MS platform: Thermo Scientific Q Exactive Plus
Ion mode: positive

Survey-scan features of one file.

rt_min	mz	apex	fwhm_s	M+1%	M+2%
11.28	531.6377	8.8e5	4	74	-
11.28	577.3346	6.8e5	5	-	-
11.28	518.2978	6.4e5	6	89	-
11.28	572.0153	6.3e5	2	-	-
11.28	583.3682	6.3e5	4	-	-
11.28	564.6775	6.3e5	3	-	-
11.28	573.8603	6.2e5	2	-	-
11.28	590.8730	5.9e5	3	-	-
11.28	583.5350	5.7e5	3	-	-
11.28	526.2970	4.9e5	3	-	-
11.28	574.0275	4.7e5	3	-	-
11.30	616.3651	3.3e6	3	97	-
11.30	557.6639	1.9e6	4	87	-
11.30	371.2580	1.7e6	4	-	-
11.30	601.0481	1.6e6	2	-	-
11.30	593.5430	1.4e6	3	71	-
11.30	600.8809	1.3e6	3	-	-
11.30	605.0146	1.1e6	3	78	-
11.30	599.3380	1.0e6	3	91	-
11.30	610.6901	9.8e5	3	97	-
11.30	583.8530	9.2e5	2	-	-
11.30	546.3129	9.1e5	4	-	-
11.30	551.9884	8.8e5	4	66	-
11.30	600.7136	8.6e5	2	-	-
11.30	593.3761	8.5e5	3	174	-
11.30	589.5294	6.7e5	2	-	-
11.30	581.1981	6.1e5	3	-	-
11.30	590.7046	5.9e5	3	-	-
11.30	540.9721	5.3e5	4	45	-
11.30	598.2096	4.8e5	4	-	-
11.30	456.3165	4.6e5	10	-	-
11.31	631.0405	2.9e6	4	86	-
11.31	608.3857	1.6e6	2	-	-
11.31	608.2186	1.4e6	3	76	-
11.31	348.2745	1.2e6	4	-	-
11.31	357.2788	1.2e6	3	-	-
11.31	615.3895	9.1e5	2	130	-
11.31	614.0144	8.2e5	4	88	-
11.31	619.6900	7.7e5	4	97	-
11.31	532.9729	7.5e5	6	74	-
11.31	588.5357	6.9e5	3	-	-
11.31	605.3794	5.9e5	5	-	-
11.31	612.7189	5.6e5	3	-	-
11.31	605.5477	5.2e5	2	-	-
11.32	572.6737	1.6e6	4	-	-
11.32	622.8940	1.0e6	2	-	-
11.32	615.5564	1.0e6	3	85	-
11.32	625.3653	9.4e5	4	96	-
11.32	547.6484	8.1e5	5	78	-
11.32	561.3231	6.9e5	4	-	-
11.32	603.3789	5.9e5	2	-	-
11.32	566.9981	5.8e5	4	-	-
11.32	604.3720	4.3e5	4	-	-
11.34	373.2737	3.5e6	3	26	-
11.34	645.7160	2.7e6	3	95	-
11.34	426.3216	1.5e6	3	-	-
11.34	630.2317	8.8e5	3	-	-
11.34	630.3992	8.3e5	5	-	-
11.34	640.0407	8.0e5	3	116	-
11.34	628.6899	7.2e5	2	88	-
11.34	634.3653	7.0e5	3	88	-
11.34	403.1023	5.1e5	4	-	-
11.34	637.4027	4.5e5	6	144	-
11.35	660.3910	2.6e6	3	85	-
11.35	587.6833	9.3e5	4	-	-
11.35	405.2635	8.7e5	4	-	-
11.35	562.3238	7.3e5	6	80	-
11.35	654.7161	7.2e5	4	113	-
11.35	649.0407	7.0e5	3	113	-
11.35	643.3643	7.0e5	2	92	-
11.35	575.9989	6.7e5	4	-	-
11.35	621.3606	6.3e5	5	-	-
11.35	652.4123	6.0e5	4	-	-
11.36	675.0669	2.1e6	4	111	-
11.36	538.3372	1.8e6	3	-	-
11.36	368.2644	9.7e5	9	19	-
11.36	568.0760	8.6e5	3	-	-
11.36	574.3657	8.2e5	2	-	-
11.36	576.9993	8.0e5	5	-	-
11.36	669.3909	6.5e5	6	126	-
11.36	568.2202	6.3e5	3	-	-
11.36	574.5101	6.0e5	4	-	-
11.36	663.7159	5.6e5	3	84	-
11.36	351.2378	5.1e5	8	-	-
11.36	565.6469	4.7e5	6	-	-
11.36	573.3606	4.3e5	3	-	-
11.38	586.8014	7.5e5	2	-	-
11.38	580.6562	6.5e5	5	-	-
11.38	593.0912	5.7e5	4	-	-
11.38	684.0670	5.2e5	3	105	-
11.38	658.0407	4.6e5	6	132	-
11.39	689.7426	1.7e6	3	113	-
11.39	591.6744	7.3e5	10	95	-
11.39	599.3794	6.1e5	2	-	-
11.39	672.7160	5.0e5	6	-	-
11.40	704.4177	1.8e6	3	110	-
11.40	606.3495	8.8e5	9	88	-
11.40	489.0470	6.6e5	4	-	-
11.40	698.7419	5.8e5	3	97	-
11.40	605.6675	5.0e5	3	-	-
11.40	624.6827	4.8e5	5	-	-
11.40	693.0667	4.5e5	3	123	-
11.40	611.9588	4.5e5	3	-	-
11.42	555.3365	1.5e6	7	-	-
11.42	719.0930	1.4e6	6	100	-
11.42	621.0255	8.7e5	5	-	-
11.42	679.7262	7.4e5	7	-	-
11.42	607.3124	6.1e5	6	40	-
11.42	713.7515	5.6e5	3	-	-
11.42	680.3944	5.5e5	6	-	-
11.42	488.7959	5.1e5	3	-	-
11.42	728.4274	4.6e5	4	-	-
11.43	469.1102	4.2e6	4	24	-
11.43	566.0923	2.5e6	6	-	-
11.43	565.8413	2.1e6	6	76	-
11.43	733.7682	1.2e6	5	109	-
11.43	511.0598	1.1e6	4	-	-
11.43	510.8089	1.1e6	4	-	-
11.43	549.0659	1.0e6	3	-	-
11.43	499.8025	9.0e5	4	45	-
11.43	694.4018	7.2e5	6	82	-
11.43	561.5849	6.3e5	6	-	-
11.43	385.0910	5.5e5	3	-	-
11.43	498.0388	5.0e5	5	-	-
11.44	577.0988	2.7e6	6	39	-
11.44	510.3420	2.6e6	3	-	-
11.44	576.8480	2.5e6	6	57	-
11.44	521.8154	1.6e6	4	90	-
11.44	522.0662	1.4e6	4	34	-
11.44	748.4436	1.1e6	3	115	-
11.44	763.1191	9.6e5	3	110	-
11.44	635.7003	9.6e5	4	104	-
11.44	564.3290	9.3e5	6	-	-
11.44	564.0784	8.6e5	6	87	-
11.44	553.3220	8.2e5	5	-	-
11.44	568.5859	7.8e5	6	-	-
11.44	560.0724	7.4e5	6	47	-
11.44	568.3342	6.7e5	5	-	-
11.44	553.0713	6.7e5	6	-	-
11.44	572.8424	6.4e5	6	-	-
11.44	709.0770	6.2e5	6	91	-
11.44	560.3232	5.4e5	5	-	-
11.44	513.5530	5.1e5	5	-	-
11.44	493.7820	5.0e5	5	-	-
11.44	494.0330	4.6e5	5	-	-
11.46	588.1054	3.4e6	5	-	-
11.46	599.1119	3.4e6	5	42	-
11.46	598.8611	2.8e6	6	83	-
11.46	587.8546	2.8e6	6	77	-
11.46	396.3261	2.4e6	3	-	-
11.46	532.8219	1.9e6	3	64	-
11.46	533.0726	1.8e6	3	-	-
11.46	586.3424	1.3e6	3	-	-
11.46	650.3755	1.2e6	4	85	-
11.46	594.6045	1.1e6	2	68	-
11.46	590.5987	1.1e6	5	-	-
11.46	583.5977	1.0e6	6	80	-
11.46	575.0849	1.0e6	6	75	-
11.46	575.3358	1.0e6	6	-	-
11.46	588.6068	9.7e5	3	-	-
11.46	581.8339	9.0e5	6	75	-
11.46	579.3408	9.0e5	2	74	-
11.46	583.8490	9.0e5	6	-	-
11.46	571.0790	9.0e5	6	-	-
11.46	777.7944	8.7e5	2	104	-
11.46	570.8280	8.6e5	6	89	-
11.46	524.3087	8.4e5	3	61	-
11.46	524.5596	8.3e5	3	-	-
11.46	665.0511	8.2e5	7	113	-
11.46	579.5925	8.1e5	6	41	-
11.46	680.0610	8.0e5	6	-	-
11.46	723.7529	7.7e5	6	87	-
11.46	520.3028	6.8e5	3	-	-
11.46	528.8162	6.7e5	2	-	-
11.46	517.5594	6.2e5	2	-	-
11.46	792.4696	6.1e5	3	134	-
11.46	517.8094	6.1e5	3	37	-
11.46	509.2961	6.1e5	3	-	-
11.46	738.4269	6.0e5	3	95	-
11.46	520.0520	6.0e5	2	75	-
11.46	515.7956	5.8e5	6	-	-
11.46	516.0464	5.5e5	6	-	-
11.46	528.5656	5.5e5	3	89	-
11.46	533.5740	5.0e5	3	-	-
11.46	509.0456	4.3e5	6	-	-
11.47	610.1185	2.9e6	5	41	-
11.47	620.8740	2.6e6	4	79	-
11.47	609.8675	2.3e6	6	101	-
11.47	543.8284	2.0e6	3	61	-
11.47	544.0791	2.0e6	6	-	-
11.47	555.0858	2.0e6	6	-	-
11.47	554.8351	2.0e6	7	-	-
11.47	605.8616	1.2e6	5	-	-
11.47	594.8554	1.1e6	5	-	-
11.47	582.0852	1.0e6	6	-	-
11.47	542.3162	9.6e5	4	-	-
11.47	597.3480	9.4e5	5	-	-
11.47	601.6053	8.9e5	5	39	-
11.47	592.8408	8.7e5	4	54	-
11.47	605.6106	8.6e5	5	95	-
11.47	597.0977	8.4e5	6	94	-
11.47	586.0914	8.3e5	5	105	-
11.47	546.5724	8.3e5	6	-	-
11.47	539.8225	8.1e5	2	-	-
11.47	593.0920	7.9e5	6	31	-
11.47	590.3480	7.8e5	6	81	-
11.47	535.5659	7.8e5	2	-	-
11.47	601.3542	7.8e5	7	73	-
11.47	539.5717	7.7e5	3	55	-
11.47	542.0655	7.7e5	6	55	-
11.47	531.0587	7.5e5	6	59	-
11.47	527.0525	7.4e5	3	-	-
11.47	550.8291	7.4e5	6	-	-
11.47	550.5785	7.3e5	3	89	-
11.47	538.0593	7.0e5	6	-	-
11.47	555.5874	6.7e5	6	-	-
11.47	531.3095	6.6e5	6	-	-
11.47	546.3221	6.5e5	4	67	-
11.47	525.5610	6.3e5	3	-	-
11.47	526.8019	5.1e5	6	72	-
11.47	535.3150	4.9e5	3	-	-
11.47	514.5546	4.9e5	3	-	-
11.47	544.5802	4.6e5	3	-	-
11.48	621.1249	2.7e6	5	-	-
11.48	632.1313	2.6e6	5	-	-
11.48	631.8803	2.2e6	5	90	-
11.48	608.3548	1.2e6	4	-	-
11.48	616.8683	1.0e6	5	-	-
11.48	632.6328	9.7e5	4	-	-
11.48	621.6265	8.8e5	5	-	-
11.48	619.3617	8.4e5	4	-	-
11.48	566.5938	8.1e5	6	-	-
11.48	623.6180	7.8e5	4	-	-
11.48	612.6117	7.7e5	5	-	-
11.48	608.1044	7.5e5	5	-	-
11.48	604.0985	7.4e5	5	65	-
11.48	557.5793	7.3e5	6	-	-
11.48	619.1109	7.1e5	4	81	-
11.48	603.8473	7.0e5	5	-	-
11.48	548.8148	7.0e5	6	54	-
11.48	615.1047	6.7e5	5	51	-
11.48	615.3538	6.7e5	8	-	-
11.48	561.8361	6.6e5	6	-	-
11.48	612.3603	6.6e5	5	68	-
11.48	617.1191	6.3e5	4	-	-
11.48	623.3671	6.3e5	5	86	-
11.48	536.3142	5.9e5	7	68	-
11.48	557.3276	5.9e5	11	78	-
11.48	628.1256	5.9e5	4	-	-
11.48	537.8081	5.9e5	6	89	-
11.48	568.8364	5.7e5	5	-	-
11.48	562.0868	5.5e5	5	-	-
11.48	553.5730	5.2e5	6	-	-
11.48	536.5672	5.1e5	6	-	-
11.49	643.1378	2.3e6	4	-	-
11.49	654.1443	2.0e6	4	-	-
11.49	642.8870	1.6e6	5	99	-
11.49	653.8936	1.5e6	5	112	-
11.49	643.6396	8.5e5	5	-	-
11.49	547.3231	8.3e5	5	55	-
11.49	572.5913	7.9e5	6	68	-
11.49	634.6248	7.9e5	3	-	-
11.49	547.5741	7.7e5	4	-	-
11.49	627.8745	7.2e5	5	42	-
11.49	550.3395	7.2e5	4	-	-
11.49	630.3675	7.1e5	5	-	-
11.49	638.8814	6.6e5	5	-	-
11.49	559.8214	6.4e5	6	39	-
11.49	626.1109	6.4e5	6	-	-
11.49	614.8536	5.3e5	5	-	-
11.49	626.3606	5.1e5	5	-	-
11.49	645.6313	4.6e5	4	-	-
11.49	638.6303	4.6e5	5	-	-
11.49	641.1241	4.5e5	3	-	-
11.51	355.2630	2.5e6	3	26	-
11.51	508.1809	2.5e6	3	25	-
11.51	513.1362	1.9e6	3	-	-
11.51	491.1543	1.8e6	3	-	-
11.51	665.1509	1.8e6	4	43	-
11.51	676.1575	1.6e6	4	49	-
11.51	675.9065	1.5e6	3	87	-
11.51	664.9000	1.5e6	4	107	-
11.51	571.3483	1.3e6	3	-	-
11.51	558.5809	8.5e5	6	-	-
11.51	440.3217	8.1e5	8	21	-
11.51	654.6458	7.9e5	4	-	-
11.51	558.3294	7.2e5	6	75	-
11.51	569.5874	6.8e5	6	-	-
11.51	569.3362	6.8e5	6	91	-
11.51	649.8877	6.8e5	4	-	-
11.51	613.6136	6.7e5	6	-	-
11.51	637.1178	6.0e5	4	-	-
11.51	660.8940	5.9e5	4	54	-
11.51	624.6200	5.8e5	5	40	-
11.51	613.3622	5.7e5	6	72	-
11.51	649.6372	5.7e5	3	64	-
11.51	641.3741	5.7e5	3	-	-
11.51	663.3876	5.4e5	3	-	-
11.51	656.6376	5.3e5	3	-	-
11.51	671.9006	5.3e5	3	-	-
11.51	652.3806	5.3e5	3	-	-
11.51	648.1246	4.9e5	5	-	-
11.51	636.8671	4.7e5	4	89	-
11.51	671.6499	4.6e5	3	97	-
11.51	624.8710	4.5e5	6	-	-
11.51	663.6384	4.3e5	3	-	-
11.52	687.1639	1.4e6	3	-	-
11.52	698.1706	9.0e5	4	-	-
11.52	686.9130	8.8e5	4	107	-
11.52	580.5939	7.5e5	6	-	-
11.52	697.9195	7.3e5	3	102	-
11.52	591.6001	7.0e5	6	-	-
11.52	646.6328	6.5e5	5	-	-
11.52	580.3409	6.4e5	7	75	-
11.52	591.8510	6.3e5	4	-	-
11.52	635.3757	6.2e5	6	57	-
11.52	602.3556	5.8e5	6	-	-
11.52	635.6261	5.4e5	6	-	-
11.52	670.1373	4.7e5	2	-	-
11.52	659.1305	4.4e5	3	-	-
11.53	303.1704	1.7e6	4	19	-
11.53	379.2954	1.3e6	3	-	-
11.53	709.1769	9.9e5	4	-	-
11.53	579.7543	9.8e5	5	-	-
11.53	579.9550	8.8e5	5	-	-
11.53	588.7600	8.7e5	4	-	-
11.53	579.5538	7.8e5	5	-	-
11.53	571.1497	7.5e5	5	-	-
11.53	562.1438	7.4e5	6	-	-
11.53	602.6065	7.0e5	5	-	-
11.53	731.1900	5.9e5	3	-	-
11.53	720.1838	5.8e5	3	54	-
11.53	570.7484	5.8e5	5	-	-
11.53	708.9259	5.4e5	3	-	-
11.53	535.9282	5.3e5	4	-	-
11.53	657.6396	5.1e5	5	-	-
11.53	719.9327	5.1e5	3	97	-
11.53	588.9624	4.7e5	4	-	-
11.53	580.1565	4.5e5	3	-	-
11.55	300.1595	2.7e6	3	-	-
11.55	588.5594	9.4e5	5	-	-
11.55	597.3652	8.7e5	5	-	-
11.55	606.1699	8.4e5	4	-	-
11.55	597.5655	7.9e5	4	-	-
11.55	606.3708	7.8e5	6	-	-
11.55	553.5391	7.5e5	4	-	-
11.55	544.5331	7.0e5	4	-	-
11.55	535.7279	6.7e5	3	-	-
11.55	544.7334	5.9e5	4	-	-
11.55	553.1377	5.8e5	5	-	-
11.55	597.1641	5.4e5	5	-	-
11.56	623.7806	9.0e5	4	-	-
11.56	570.9491	8.7e5	5	-	-
11.56	614.9752	7.8e5	4	-	-
11.56	632.7862	7.6e5	3	-	-
11.56	553.3390	7.3e5	5	-	-
11.56	615.1759	7.2e5	4	-	-
11.56	632.5858	6.9e5	4	-	-
11.56	650.3969	6.8e5	4	-	-
11.56	562.3454	6.8e5	6	-	-
11.56	641.5914	6.2e5	3	-	-
11.56	623.9812	6.1e5	4	-	-
11.56	561.9430	6.0e5	5	-	-
11.56	614.7746	5.7e5	4	-	-
11.56	605.9693	5.3e5	4	-	-
11.56	553.7399	4.8e5	3	-	-
11.56	657.3887	4.6e5	6	100	-
11.56	623.5797	4.6e5	4	-	-
11.56	632.9884	4.4e5	3	-	-
11.56	558.7387	4.3e5	4	-	-
11.57	552.2074	1.5e6	3	-	-
11.57	557.1624	1.1e6	3	27	-
11.57	504.2911	7.4e5	3	-	-
11.57	650.1966	6.9e5	3	-	-
11.57	668.0073	6.8e5	2	-	-
11.57	641.3916	6.7e5	4	-	-
11.57	667.8064	5.8e5	3	-	-
11.57	676.8126	5.6e5	2	-	-
11.57	659.2020	5.4e5	3	-	-
11.57	649.9951	4.9e5	3	-	-
11.57	641.1899	4.9e5	3	-	-
11.57	676.6121	4.6e5	3	-	-
11.57	624.1831	4.4e5	4	-	-
11.60	237.0760	1.5e6	3	-	-
11.60	419.3159	9.3e5	3	-	-
11.60	193.0496	5.1e5	5	-	-
11.63	596.2344	1.5e6	3	33	-
11.63	288.1599	1.1e6	4	19	-
11.63	601.1880	5.3e5	3	-	-
11.64	260.2589	1.2e6	2	-	-
11.67	640.2608	9.4e5	4	29	-
11.67	309.1339	4.7e5	3	-	-
11.68	371.2587	4.6e5	3	-	-
11.69	591.3183	5.4e5	4	38	-
11.70	684.2862	2.7e6	3	34	9
11.70	359.2584	7.5e5	3	-	-
11.70	412.3059	6.9e5	3	-	-
11.70	341.2479	5.4e5	2	-	-
11.73	728.3122	2.0e6	3	40	10
11.74	414.3369	7.2e5	3	-	-
